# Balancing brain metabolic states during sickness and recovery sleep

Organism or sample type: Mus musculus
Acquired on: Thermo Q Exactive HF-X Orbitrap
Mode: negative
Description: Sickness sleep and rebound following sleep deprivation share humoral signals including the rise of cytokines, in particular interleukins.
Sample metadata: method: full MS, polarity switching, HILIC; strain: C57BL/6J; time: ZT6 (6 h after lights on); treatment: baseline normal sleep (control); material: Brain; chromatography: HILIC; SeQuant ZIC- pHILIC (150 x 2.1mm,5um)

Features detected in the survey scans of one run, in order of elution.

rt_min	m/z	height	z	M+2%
19.34	264.160	3.8e5	1	-
19.34	200.953	2.4e5	-	-
19.34	256.905	2.0e5	-	-
19.34	328.925	2.0e5	1	-
19.34	234.150	1.7e5	-	-
19.36	114.936	1.7e5	-	-
19.38	205.160	6.8e5	1	-
19.40	248.973	1.0e6	-	-
19.40	105.936	5.0e5	-	-
19.40	233.191	2.7e5	1	-
19.40	194.906	2.4e5	-	-
19.40	107.934	2.2e5	-	-
19.42	174.947	1.9e5	-	-
19.42	133.066	1.5e5	-	-
19.43	172.958	7.2e5	-	-
19.51	115.040	8.8e5	-	-
19.53	141.011	4.5e5	1	33
19.53	390.300	1.4e5	-	-
19.55	93.035	3.8e6	-	-
19.55	351.311	5.6e5	-	-
19.57	156.946	1.3e6	-	-
19.61	105.970	2.8e5	-	-
19.65	184.938	1.5e5	-	-
19.68	96.970	1.5e6	-	-
19.68	112.986	5.9e5	-	-
19.72	87.045	3.2e6	-	-
19.72	143.108	3.2e6	-	-
19.76	93.035	3.5e6	-	-
19.76	128.035	1.5e6	1	-
19.76	233.872	3.9e5	-	-
19.80	114.936	1.5e5	-	-
19.82	135.945	2.2e6	1	39
19.82	166.994	8.9e5	-	-
19.82	76.970	3.5e5	-	-
19.84	336.898	3.5e5	-	-
19.88	87.045	3.3e6	-	-
19.88	85.029	4.6e5	-	-
19.88	240.871	1.4e5	-	-
19.88	139.938	1.2e5	-	-
19.90	93.034	3.7e6	-	-
19.90	129.092	2.4e6	-	-
19.90	123.980	2.1e5	-	-
19.93	166.994	8.5e5	-	-
19.95	73.029	2.1e6	-	-
19.95	114.936	1.6e5	-	-
19.95	122.996	1.3e5	-	-
19.99	85.029	4.6e5	-	-
20.01	121.029	3.8e6	-	-
20.09	128.035	1.6e6	-	-
20.09	106.041	1.2e6	-	-
20.11	129.092	2.3e6	-	-
20.11	107.036	1.8e5	-	-
20.18	171.139	1.5e6	-	-
20.20	93.034	3.8e6	-	-
20.20	87.045	3.3e6	-	-
20.20	143.108	3.2e6	-	-
20.28	166.994	9.4e5	-	-
20.30	135.945	1.6e6	-	-
20.30	84.009	1.2e6	-	-
20.32	255.233	2.5e6	-	-
20.32	128.035	1.5e6	-	-
20.32	107.036	1.9e5	-	-
20.32	132.057	1.8e5	-	-
20.34	138.019	3.6e6	-	-
20.34	106.041	1.3e6	-	-
20.36	129.092	2.4e6	-	-
20.42	105.056	5.0e5	-	-
20.44	73.029	2.1e6	-	-
20.44	151.040	6.7e5	-	-
20.49	112.985	7.8e5	-	-
20.51	298.913	1.3e5	-	-
20.55	87.045	3.3e6	-	-
20.57	129.092	2.5e6	-	-
20.63	87.045	3.4e6	-	-
20.63	219.175	2.8e6	-	-
20.63	419.011	1.3e5	-	-
20.67	143.108	3.1e6	-	-
20.67	174.957	2.1e5	-	-
20.70	85.029	6.4e5	-	-
20.78	73.029	2.0e6	-	-
20.80	87.045	3.1e6	-	-
20.80	163.062	1.6e5	-	-
20.82	166.994	8.2e5	-	-
20.82	209.002	1.4e5	-	-
20.84	135.945	1.8e6	-	-
20.90	107.036	4.4e5	-	-
20.90	105.046	1.4e5	-	-
20.92	84.009	1.2e6	-	-
20.95	87.045	3.4e6	-	-
21.03	138.019	3.5e6	-	-
21.03	143.108	3.2e6	-	-
21.03	255.233	3.1e6	-	-
21.05	93.034	3.6e6	-	-
21.05	87.045	3.4e6	-	-
21.05	129.092	2.5e6	-	-
21.05	157.052	1.4e5	-	-
21.07	96.970	1.2e6	-	-
21.09	135.945	1.7e6	-	-
21.11	83.025	8.8e5	-	-
21.11	120.057	3.6e5	-	-
